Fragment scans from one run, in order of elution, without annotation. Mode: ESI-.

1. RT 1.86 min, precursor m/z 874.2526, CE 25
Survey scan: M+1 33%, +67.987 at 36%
+++, 40-100%: 242.944, 174.956
++, 10-40%: 444.550, 328.482, 324.620, 215.087, 176.427, 103.755
+, 0-10%: 103.560, 82.447

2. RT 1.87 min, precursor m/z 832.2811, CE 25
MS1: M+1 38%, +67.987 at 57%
+++, 40-100%: 174.956
++, 10-40%: 740.323, 300.022, 242.944

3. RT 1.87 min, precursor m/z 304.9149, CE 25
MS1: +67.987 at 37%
+++, 40-100%: 174.956
++, 10-40%: 146.961

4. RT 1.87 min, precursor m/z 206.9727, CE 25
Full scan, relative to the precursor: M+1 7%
+++, 40-100%: 206.973, 162.983
++, 10-40%: 118.992

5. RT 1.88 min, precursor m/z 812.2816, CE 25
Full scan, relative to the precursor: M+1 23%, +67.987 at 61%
+++, 40-100%: 112.985
++, 10-40%: 646.813, 248.960, 248.901, 180.973, 174.956
+, 0-10%: 619.908, 293.188, 216.124

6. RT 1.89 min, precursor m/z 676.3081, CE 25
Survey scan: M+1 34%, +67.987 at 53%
+++, 40-100%: 112.985
+, 0-10%: 562.254, 214.046, 180.973

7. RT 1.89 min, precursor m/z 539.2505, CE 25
+++, 40-100%: 493.246, 480.312, 255.233
++, 10-40%: 296.127, 215.244, 205.860, 161.143

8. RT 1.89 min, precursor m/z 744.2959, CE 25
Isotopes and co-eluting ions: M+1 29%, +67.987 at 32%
+++, 40-100%: 112.985
+, 0-10%: 370.185, 248.902, 215.207, 180.973, 84.118

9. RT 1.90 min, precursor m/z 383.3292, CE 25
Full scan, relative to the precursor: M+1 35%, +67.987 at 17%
+++, 40-100%: 383.329
+, 0-10%: 301.906, 164.908, 145.098

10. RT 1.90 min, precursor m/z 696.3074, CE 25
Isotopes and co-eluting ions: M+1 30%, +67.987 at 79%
+++, 40-100%: 174.956
++, 10-40%: 146.961
+, 0-10%: 214.875, 210.197

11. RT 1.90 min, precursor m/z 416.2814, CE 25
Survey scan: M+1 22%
+++, 40-100%: 248.307, 247.182, 194.836, 151.517

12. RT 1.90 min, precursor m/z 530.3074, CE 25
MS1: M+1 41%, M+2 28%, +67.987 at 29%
+++, 40-100%: 480.311, 305.250, 255.233
++, 10-40%: 224.070
+, 0-10%: 433.763, 363.262, 301.946, 289.957, 166.103, 165.824

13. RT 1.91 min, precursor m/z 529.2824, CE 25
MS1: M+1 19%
+++, 40-100%: 332.269, 301.948, 213.825
++, 10-40%: 276.180

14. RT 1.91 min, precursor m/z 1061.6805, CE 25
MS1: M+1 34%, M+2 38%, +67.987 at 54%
+++, 40-100%: 506.326, 480.310, 281.249, 255.234
++, 10-40%: 945.254, 449.156, 293.711, 171.181, 167.201

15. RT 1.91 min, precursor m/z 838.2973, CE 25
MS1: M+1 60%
+++, 40-100%: 112.985
++, 10-40%: 685.596, 345.721, 248.961, 141.955

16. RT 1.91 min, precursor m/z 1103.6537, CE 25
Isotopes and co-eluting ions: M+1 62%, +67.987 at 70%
+++, 40-100%: 217.265, 174.956, 112.985
++, 10-40%: 717.933, 709.193, 560.885, 237.043, 178.977, 126.125

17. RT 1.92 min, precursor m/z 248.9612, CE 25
+++, 40-100%: 112.985
++, 10-40%: 180.912
+, 0-10%: 180.924

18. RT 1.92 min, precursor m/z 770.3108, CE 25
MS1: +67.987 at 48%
+++, 40-100%: 112.985
+, 0-10%: 694.211, 305.999, 248.960, 222.013, 180.973, 174.957

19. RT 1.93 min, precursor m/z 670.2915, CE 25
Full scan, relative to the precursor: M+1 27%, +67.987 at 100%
+++, 40-100%: 174.956
++, 10-40%: 146.961
+, 0-10%: 279.845, 213.995, 78.080

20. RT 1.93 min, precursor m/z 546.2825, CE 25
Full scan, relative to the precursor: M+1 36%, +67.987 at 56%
+++, 40-100%: 281.249
++, 10-40%: 478.296
+, 0-10%: 546.280, 213.965

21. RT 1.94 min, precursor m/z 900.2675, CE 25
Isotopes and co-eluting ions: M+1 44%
+++, 40-100%: 242.944, 174.956
++, 10-40%: 849.543, 310.933, 310.874

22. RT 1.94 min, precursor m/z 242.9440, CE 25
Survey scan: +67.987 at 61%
+++, 40-100%: 174.956
++, 10-40%: 146.961

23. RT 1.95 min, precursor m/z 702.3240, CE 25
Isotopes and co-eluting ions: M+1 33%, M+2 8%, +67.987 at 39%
+++, 40-100%: 112.985
+, 0-10%: 180.972

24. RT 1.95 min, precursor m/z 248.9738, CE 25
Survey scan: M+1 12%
+++, 40-100%: 248.974, 112.985
+, 0-10%: 180.924, 180.912

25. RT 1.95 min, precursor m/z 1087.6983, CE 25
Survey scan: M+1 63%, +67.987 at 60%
+++, 40-100%: 506.327, 281.251
++, 10-40%: 215.034
+, 0-10%: 810.164, 735.745, 566.354, 395.963, 125.141, 100.945, 84.939

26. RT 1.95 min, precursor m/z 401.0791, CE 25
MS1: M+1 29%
+++, 40-100%: 357.089, 331.110, 313.100
++, 10-40%: 321.954, 291.002, 248.910, 112.985

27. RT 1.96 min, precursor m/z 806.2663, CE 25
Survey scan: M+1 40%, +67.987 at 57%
+++, 40-100%: 174.956
++, 10-40%: 684.124, 264.964, 242.945, 110.147

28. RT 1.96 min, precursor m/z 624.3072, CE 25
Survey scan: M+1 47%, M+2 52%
+++, 40-100%: 102.956
++, 10-40%: 580.303, 461.552, 281.352, 218.167

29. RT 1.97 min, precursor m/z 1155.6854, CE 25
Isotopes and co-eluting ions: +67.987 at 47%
+++, 40-100%: 112.985
++, 10-40%: 506.329, 301.945, 214.068
+, 0-10%: 550.643, 545.312, 375.856, 272.849, 156.939

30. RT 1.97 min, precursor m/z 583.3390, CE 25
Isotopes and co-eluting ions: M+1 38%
+++, 40-100%: 472.828, 301.943, 289.833, 237.993, 174.956
++, 10-40%: 247.988, 205.221

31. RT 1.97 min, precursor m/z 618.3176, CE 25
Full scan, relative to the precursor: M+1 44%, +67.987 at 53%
+++, 40-100%: 96.969, 96.959
++, 10-40%: 278.914, 78.958
+, 0-10%: 589.669, 414.475, 136.101

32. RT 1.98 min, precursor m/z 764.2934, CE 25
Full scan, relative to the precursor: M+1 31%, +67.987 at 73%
+++, 40-100%: 174.956
++, 10-40%: 242.944
+, 0-10%: 146.961

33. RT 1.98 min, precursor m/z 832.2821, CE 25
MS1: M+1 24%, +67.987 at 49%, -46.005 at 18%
+++, 40-100%: 174.956
++, 10-40%: 242.944
+, 0-10%: 547.202, 216.217, 146.960

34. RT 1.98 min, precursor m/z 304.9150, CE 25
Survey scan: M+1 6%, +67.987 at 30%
+++, 40-100%: 174.956
++, 10-40%: 146.961

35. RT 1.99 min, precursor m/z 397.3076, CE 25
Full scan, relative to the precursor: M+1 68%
+++, 40-100%: 397.305
++, 10-40%: 353.322, 208.866, 174.956, 143.119, 130.087, 91.016

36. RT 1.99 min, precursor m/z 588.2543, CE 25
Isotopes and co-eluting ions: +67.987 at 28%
+++, 40-100%: 452.280, 255.234
++, 10-40%: 437.081, 261.931, 196.039, 152.178, 127.990, 95.929

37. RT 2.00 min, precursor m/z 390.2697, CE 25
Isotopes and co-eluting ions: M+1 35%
+++, 40-100%: 390.270
+, 0-10%: 174.955, 152.041, 91.012, 85.090

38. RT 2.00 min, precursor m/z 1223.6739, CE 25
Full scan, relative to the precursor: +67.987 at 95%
+++, 40-100%: 112.985
++, 10-40%: 1104.547, 778.004, 761.993, 251.294, 156.817

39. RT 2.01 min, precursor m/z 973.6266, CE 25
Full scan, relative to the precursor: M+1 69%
+++, 40-100%: 452.281, 255.233
++, 10-40%: 736.984, 617.712, 451.000, 353.183, 196.038, 183.912, 112.985, 112.125

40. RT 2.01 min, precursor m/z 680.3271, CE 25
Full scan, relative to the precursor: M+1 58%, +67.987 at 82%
+++, 40-100%: 158.977
++, 10-40%: 199.538, 190.638, 151.795, 132.756, 130.983, 122.568, 115.920, 84.835

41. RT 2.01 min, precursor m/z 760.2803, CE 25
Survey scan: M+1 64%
+++, 40-100%: 102.956
++, 10-40%: 693.992, 374.226, 212.930, 174.957, 170.113

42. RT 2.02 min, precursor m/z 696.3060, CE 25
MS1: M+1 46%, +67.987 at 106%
+++, 40-100%: 174.956
++, 10-40%: 146.961
+, 0-10%: 215.313

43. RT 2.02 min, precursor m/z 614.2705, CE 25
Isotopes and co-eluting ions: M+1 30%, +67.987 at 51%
+++, 40-100%: 478.296, 281.249
++, 10-40%: 546.277, 196.039
+, 0-10%: 410.878

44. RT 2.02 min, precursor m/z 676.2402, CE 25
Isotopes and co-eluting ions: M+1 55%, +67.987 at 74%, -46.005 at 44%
+++, 40-100%: 562.251, 112.985
++, 10-40%: 325.998, 298.006, 236.113, 177.808

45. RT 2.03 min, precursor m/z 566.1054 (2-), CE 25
+++, 40-100%: 506.327, 281.250
+, 0-10%: 224.070

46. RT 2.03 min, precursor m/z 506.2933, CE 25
+++, 40-100%: 281.250
+, 0-10%: 224.070

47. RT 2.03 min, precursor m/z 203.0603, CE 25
+++, 40-100%: 161.013
++, 10-40%: 203.060
+, 0-10%: 158.997, 156.999, 118.966, 114.938

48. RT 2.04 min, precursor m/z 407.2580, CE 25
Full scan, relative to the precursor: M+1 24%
+++, 40-100%: 407.258, 167.011
++, 10-40%: 239.239, 110.985
+, 0-10%: 143.034, 129.975, 78.958

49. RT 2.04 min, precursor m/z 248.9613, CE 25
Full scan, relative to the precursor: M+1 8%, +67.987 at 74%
+++, 40-100%: 112.985
++, 10-40%: 180.912
+, 0-10%: 180.924

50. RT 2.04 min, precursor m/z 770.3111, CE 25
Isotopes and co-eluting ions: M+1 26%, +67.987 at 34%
+++, 40-100%: 112.985
++, 10-40%: 213.871
+, 0-10%: 593.998, 578.862, 301.902, 248.961, 213.894, 180.973

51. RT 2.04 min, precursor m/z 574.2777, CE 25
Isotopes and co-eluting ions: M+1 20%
+++, 40-100%: 281.249
++, 10-40%: 506.287, 213.968
+, 0-10%: 282.131, 224.068, 219.947, 183.054

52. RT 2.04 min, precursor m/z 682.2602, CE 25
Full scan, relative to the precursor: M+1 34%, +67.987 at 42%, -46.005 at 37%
+++, 40-100%: 478.296, 281.249
++, 10-40%: 622.298, 546.279, 214.830, 159.102, 112.985
+, 0-10%: 418.928, 373.123, 196.039

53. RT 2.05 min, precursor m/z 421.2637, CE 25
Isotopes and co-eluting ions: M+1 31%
+++, 40-100%: 421.264
++, 10-40%: 216.943
+, 0-10%: 284.933, 220.837, 174.955, 148.957

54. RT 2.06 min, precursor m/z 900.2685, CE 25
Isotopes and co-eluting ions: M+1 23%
+++, 40-100%: 242.945, 214.117, 174.956
++, 10-40%: 870.625, 564.374, 301.941, 165.870, 92.866

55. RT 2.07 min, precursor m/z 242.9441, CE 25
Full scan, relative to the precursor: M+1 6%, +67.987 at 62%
+++, 40-100%: 174.956
++, 10-40%: 146.961

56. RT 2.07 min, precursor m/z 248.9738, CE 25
+++, 40-100%: 248.974, 112.985
++, 10-40%: 180.912
+, 0-10%: 180.923

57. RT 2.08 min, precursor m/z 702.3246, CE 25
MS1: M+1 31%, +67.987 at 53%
+++, 40-100%: 112.985
+, 0-10%: 325.290, 189.065, 180.972

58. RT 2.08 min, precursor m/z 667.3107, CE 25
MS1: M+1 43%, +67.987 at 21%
+++, 40-100%: 599.324
++, 10-40%: 241.013
+, 0-10%: 315.050, 215.040, 183.819

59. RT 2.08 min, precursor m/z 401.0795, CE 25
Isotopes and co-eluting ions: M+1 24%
+++, 40-100%: 357.089, 331.110, 112.985
++, 10-40%: 313.100, 264.878, 180.973, 174.956, 148.883

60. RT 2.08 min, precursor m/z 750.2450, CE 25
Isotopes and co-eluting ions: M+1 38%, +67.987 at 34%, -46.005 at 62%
+++, 40-100%: 478.298, 281.250, 112.985
++, 10-40%: 546.284, 349.241, 218.760, 201.796, 162.099

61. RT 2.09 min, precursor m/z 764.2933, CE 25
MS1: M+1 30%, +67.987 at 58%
+++, 40-100%: 174.956
++, 10-40%: 556.369, 422.316, 242.945, 216.214, 151.148

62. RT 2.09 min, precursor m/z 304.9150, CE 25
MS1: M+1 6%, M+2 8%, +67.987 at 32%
+++, 40-100%: 174.956
++, 10-40%: 146.961

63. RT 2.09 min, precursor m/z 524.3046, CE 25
+++, 40-100%: 464.317
+, 0-10%: 437.269, 224.070, 152.995

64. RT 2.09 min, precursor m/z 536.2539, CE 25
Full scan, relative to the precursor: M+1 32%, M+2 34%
+++, 40-100%: 478.296, 281.250
++, 10-40%: 213.817, 196.038
+, 0-10%: 498.084, 282.723, 174.956, 163.845, 142.934, 95.916

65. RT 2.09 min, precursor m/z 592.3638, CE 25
+++, 40-100%: 532.346, 307.266, 112.985
++, 10-40%: 546.270, 304.918, 301.899, 174.956
+, 0-10%: 75.914

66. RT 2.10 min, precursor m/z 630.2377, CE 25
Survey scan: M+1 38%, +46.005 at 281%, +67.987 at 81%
+++, 40-100%: 562.247, 325.998
++, 10-40%: 478.297, 411.209, 301.947, 236.949, 213.974, 196.038
+, 0-10%: 298.002, 164.927

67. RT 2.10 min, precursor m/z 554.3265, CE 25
+++, 40-100%: 494.328, 357.281, 269.250
++, 10-40%: 554.328, 196.038
+, 0-10%: 424.769, 408.863, 244.189, 242.815, 224.071

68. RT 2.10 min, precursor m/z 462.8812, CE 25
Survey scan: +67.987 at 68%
+++, 40-100%: 174.955
++, 10-40%: 433.503, 242.944, 217.959, 190.929, 126.072, 96.120

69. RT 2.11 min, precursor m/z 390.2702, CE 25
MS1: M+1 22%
+++, 40-100%: 390.270
++, 10-40%: 213.932
+, 0-10%: 274.116, 254.921, 238.124, 191.946, 174.956, 131.851

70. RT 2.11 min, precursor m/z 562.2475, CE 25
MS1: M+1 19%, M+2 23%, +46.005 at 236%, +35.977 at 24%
+++, 40-100%: 562.249, 196.038
++, 10-40%: 401.180, 298.001, 281.250, 279.992
+, 0-10%: 478.297, 426.258, 164.928, 78.958

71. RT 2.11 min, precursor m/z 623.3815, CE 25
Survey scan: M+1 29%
+++, 40-100%: 345.316, 217.807, 131.987, 106.495, 81.494

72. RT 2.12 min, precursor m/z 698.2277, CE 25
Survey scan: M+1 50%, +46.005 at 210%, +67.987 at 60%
+++, 40-100%: 562.249, 325.997
++, 10-40%: 478.297, 444.391, 411.201, 386.696, 304.936, 301.947, 236.949, 147.965

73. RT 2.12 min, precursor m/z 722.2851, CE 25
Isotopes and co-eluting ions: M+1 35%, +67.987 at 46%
+++, 40-100%: 174.956
++, 10-40%: 209.225, 206.008, 121.983, 86.972

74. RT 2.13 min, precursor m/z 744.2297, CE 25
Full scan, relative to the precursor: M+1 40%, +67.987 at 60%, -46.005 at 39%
+++, 40-100%: 630.234, 562.250, 304.939, 214.874, 174.955
++, 10-40%: 325.999, 214.894, 159.962, 119.900, 112.985

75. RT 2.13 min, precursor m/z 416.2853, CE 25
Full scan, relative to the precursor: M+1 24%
+++, 40-100%: 416.286
++, 10-40%: 301.902
+, 0-10%: 351.421, 280.921, 279.920, 258.227, 255.321, 172.903

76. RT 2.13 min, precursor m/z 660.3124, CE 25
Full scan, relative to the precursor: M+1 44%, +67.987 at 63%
+++, 40-100%: 112.985
++, 10-40%: 304.915, 301.908
+, 0-10%: 547.418, 368.155, 180.973, 110.982, 98.963

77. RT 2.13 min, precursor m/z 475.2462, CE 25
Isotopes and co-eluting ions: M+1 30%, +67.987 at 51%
+++, 40-100%: 407.258
++, 10-40%: 214.105, 167.011
+, 0-10%: 387.801, 214.127, 110.985

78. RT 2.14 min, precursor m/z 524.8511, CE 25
+++, 40-100%: 465.320, 464.317
++, 10-40%: 224.070, 174.956, 152.995
+, 0-10%: 438.273, 320.889, 304.915, 168.043, 78.958

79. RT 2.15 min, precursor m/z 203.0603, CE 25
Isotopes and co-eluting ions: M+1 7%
+++, 40-100%: 161.013
++, 10-40%: 203.061, 118.966
+, 0-10%: 158.997, 156.999, 114.938

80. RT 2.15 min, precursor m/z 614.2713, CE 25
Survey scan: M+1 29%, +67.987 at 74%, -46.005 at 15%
+++, 40-100%: 478.296, 281.249
++, 10-40%: 546.281, 214.039, 196.038
+, 0-10%: 510.086, 377.059, 315.806

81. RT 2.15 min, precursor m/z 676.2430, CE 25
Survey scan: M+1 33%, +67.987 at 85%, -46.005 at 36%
+++, 40-100%: 562.248
++, 10-40%: 630.236, 411.210, 396.870, 326.000, 214.101, 214.079, 182.890, 174.956, 112.984

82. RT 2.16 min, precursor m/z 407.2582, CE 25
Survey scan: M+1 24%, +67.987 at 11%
+++, 40-100%: 407.258
++, 10-40%: 239.239, 167.011, 110.984
+, 0-10%: 375.232, 214.018, 213.997, 78.958

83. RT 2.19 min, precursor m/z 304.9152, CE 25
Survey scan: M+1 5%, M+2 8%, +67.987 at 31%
+++, 40-100%: 174.956
++, 10-40%: 146.961

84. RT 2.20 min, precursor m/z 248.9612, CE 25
+++, 40-100%: 112.985
++, 10-40%: 180.923, 180.912

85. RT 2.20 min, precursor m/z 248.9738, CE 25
+++, 40-100%: 248.974, 112.985
++, 10-40%: 180.924, 180.912

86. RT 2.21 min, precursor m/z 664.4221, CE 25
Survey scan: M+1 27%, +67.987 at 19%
+++, 40-100%: 255.234, 201.113, 125.097
++, 10-40%: 664.423, 214.117
+, 0-10%: 478.448, 209.987, 194.214, 126.108, 119.964

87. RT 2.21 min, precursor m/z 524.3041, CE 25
+++, 40-100%: 464.316
++, 10-40%: 437.270, 152.995
+, 0-10%: 224.070, 174.956, 78.958

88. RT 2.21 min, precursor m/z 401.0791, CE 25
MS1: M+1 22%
+++, 40-100%: 357.088, 331.110, 313.098, 112.985
++, 10-40%: 264.937, 264.874, 248.907, 180.841, 174.956, 127.965

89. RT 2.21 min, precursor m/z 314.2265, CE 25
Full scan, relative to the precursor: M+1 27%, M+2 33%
+++, 40-100%: 213.916, 178.949
++, 10-40%: 196.006, 140.853

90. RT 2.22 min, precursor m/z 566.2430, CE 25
+++, 40-100%: 520.238, 506.327, 281.250
++, 10-40%: 223.964, 164.927
+, 0-10%: 566.239, 294.889, 279.991, 224.070, 215.972

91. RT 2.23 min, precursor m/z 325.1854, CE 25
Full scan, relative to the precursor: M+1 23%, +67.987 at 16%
+++, 40-100%: 325.185
++, 10-40%: 189.009
+, 0-10%: 217.945, 188.949, 178.949, 174.955, 146.961, 145.941, 144.904, 108.923

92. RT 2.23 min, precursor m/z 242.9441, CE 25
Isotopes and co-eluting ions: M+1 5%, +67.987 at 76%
+++, 40-100%: 174.956
++, 10-40%: 146.961

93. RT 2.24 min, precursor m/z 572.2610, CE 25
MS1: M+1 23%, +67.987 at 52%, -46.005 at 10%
+++, 40-100%: 436.285
++, 10-40%: 504.263
+, 0-10%: 196.038

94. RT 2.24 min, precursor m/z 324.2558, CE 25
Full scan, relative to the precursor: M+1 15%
+++, 40-100%: 189.009, 174.956, 146.961
++, 10-40%: 292.827, 280.284, 144.905, 136.905, 105.118, 99.868

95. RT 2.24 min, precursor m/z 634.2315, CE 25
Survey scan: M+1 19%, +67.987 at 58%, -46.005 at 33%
+++, 40-100%: 520.237
++, 10-40%: 223.964, 174.955, 112.985
+, 0-10%: 588.229, 566.241, 215.090, 190.003, 171.103, 164.927

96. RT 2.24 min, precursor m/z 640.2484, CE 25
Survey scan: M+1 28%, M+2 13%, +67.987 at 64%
+++, 40-100%: 436.285
++, 10-40%: 504.266
+, 0-10%: 112.985

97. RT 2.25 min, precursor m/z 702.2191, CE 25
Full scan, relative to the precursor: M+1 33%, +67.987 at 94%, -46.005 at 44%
+++, 40-100%: 588.225, 520.237
++, 10-40%: 190.004, 174.957, 112.985
+, 0-10%: 656.426, 554.681, 375.232, 248.169, 195.969

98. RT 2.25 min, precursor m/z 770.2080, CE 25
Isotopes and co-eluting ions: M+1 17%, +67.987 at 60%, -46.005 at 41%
+++, 40-100%: 588.226, 520.236, 112.985
++, 10-40%: 761.601, 739.116, 650.392, 193.028, 190.004, 174.957

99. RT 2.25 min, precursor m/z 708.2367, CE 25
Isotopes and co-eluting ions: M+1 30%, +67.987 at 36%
+++, 40-100%: 504.268, 436.285
++, 10-40%: 214.232, 112.985
+, 0-10%: 322.869, 319.079, 238.982, 234.247, 194.883

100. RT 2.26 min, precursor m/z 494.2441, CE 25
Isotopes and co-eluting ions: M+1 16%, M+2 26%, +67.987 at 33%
+++, 40-100%: 436.285, 269.249
++, 10-40%: 494.242, 196.038
+, 0-10%: 224.069

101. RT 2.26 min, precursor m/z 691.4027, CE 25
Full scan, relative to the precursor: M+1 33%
+++, 40-100%: 655.424, 201.115, 112.985
++, 10-40%: 517.785, 310.212, 310.170, 282.253

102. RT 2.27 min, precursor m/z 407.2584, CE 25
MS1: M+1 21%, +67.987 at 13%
+++, 40-100%: 407.258
++, 10-40%: 239.239, 167.011, 110.985
+, 0-10%: 375.231, 339.203, 316.214, 288.908, 270.887, 78.958

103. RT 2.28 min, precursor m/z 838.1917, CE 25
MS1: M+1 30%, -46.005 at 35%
+++, 40-100%: 588.227, 520.237, 502.540, 272.124, 219.970, 217.954, 133.074, 112.985

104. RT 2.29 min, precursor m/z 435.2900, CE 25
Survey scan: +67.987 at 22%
+++, 40-100%: 435.290
++, 10-40%: 304.916, 174.956, 110.985
+, 0-10%: 403.263, 285.866, 213.860, 146.961, 89.961, 78.958

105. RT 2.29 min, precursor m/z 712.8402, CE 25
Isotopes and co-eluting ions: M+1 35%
+++, 40-100%: 304.916
++, 10-40%: 372.905, 314.712, 214.117, 174.956, 112.985
+, 0-10%: 391.027

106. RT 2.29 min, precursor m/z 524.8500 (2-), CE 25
+++, 40-100%: 465.319, 304.914, 174.956
++, 10-40%: 350.842, 320.888, 242.944, 221.863, 215.801, 112.622, 87.119

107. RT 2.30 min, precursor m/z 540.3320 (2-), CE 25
+++, 40-100%: 480.309, 255.234
++, 10-40%: 871.923, 562.659, 404.863, 199.591, 182.272, 99.570, 96.326, 75.415

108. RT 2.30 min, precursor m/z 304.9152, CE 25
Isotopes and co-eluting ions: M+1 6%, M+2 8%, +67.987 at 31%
+++, 40-100%: 174.956
++, 10-40%: 146.961

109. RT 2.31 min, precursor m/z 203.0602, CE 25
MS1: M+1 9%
+++, 40-100%: 161.013
++, 10-40%: 203.061
+, 0-10%: 158.997, 156.999, 118.966, 114.938

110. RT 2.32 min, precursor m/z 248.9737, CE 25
+++, 40-100%: 248.974, 112.985
++, 10-40%: 180.912
+, 0-10%: 180.924

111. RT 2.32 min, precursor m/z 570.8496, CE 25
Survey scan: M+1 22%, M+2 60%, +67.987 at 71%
+++, 40-100%: 304.915, 174.957
++, 10-40%: 562.901, 434.875
+, 0-10%: 232.210, 75.937

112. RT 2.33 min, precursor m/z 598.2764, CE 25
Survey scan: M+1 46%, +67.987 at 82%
+++, 40-100%: 462.301
++, 10-40%: 530.281, 214.095, 196.037, 174.956
+, 0-10%: 435.426, 377.261

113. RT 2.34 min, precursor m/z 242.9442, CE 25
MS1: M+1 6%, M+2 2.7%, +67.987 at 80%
+++, 40-100%: 174.956
++, 10-40%: 146.961

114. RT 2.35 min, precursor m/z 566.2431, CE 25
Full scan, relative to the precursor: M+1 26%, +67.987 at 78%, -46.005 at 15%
+++, 40-100%: 520.237, 506.327, 281.250
++, 10-40%: 294.887, 278.914, 223.965, 215.022, 174.956, 164.927, 145.949

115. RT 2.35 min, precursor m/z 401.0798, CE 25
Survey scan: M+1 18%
+++, 40-100%: 357.090, 331.110, 313.100, 112.985
++, 10-40%: 397.736, 272.743, 248.906, 180.974, 174.955, 126.903

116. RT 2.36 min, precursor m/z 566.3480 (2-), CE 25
+++, 40-100%: 520.238, 506.327, 281.249
++, 10-40%: 304.915, 294.886, 278.916, 223.965, 213.904, 213.881, 164.927

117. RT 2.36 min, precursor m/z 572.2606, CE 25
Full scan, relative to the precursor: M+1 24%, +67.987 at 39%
+++, 40-100%: 436.285
++, 10-40%: 550.934, 504.267, 349.958, 261.975, 259.164, 174.957, 137.999

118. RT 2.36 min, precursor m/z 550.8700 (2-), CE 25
+++, 40-100%: 278.915
++, 10-40%: 610.886, 491.339, 490.337, 414.890, 414.831, 346.903
+, 0-10%: 409.084, 210.712, 125.179

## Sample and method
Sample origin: Homo sapiens
Acquired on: ABI Sciex 6600 TripleTOF
Run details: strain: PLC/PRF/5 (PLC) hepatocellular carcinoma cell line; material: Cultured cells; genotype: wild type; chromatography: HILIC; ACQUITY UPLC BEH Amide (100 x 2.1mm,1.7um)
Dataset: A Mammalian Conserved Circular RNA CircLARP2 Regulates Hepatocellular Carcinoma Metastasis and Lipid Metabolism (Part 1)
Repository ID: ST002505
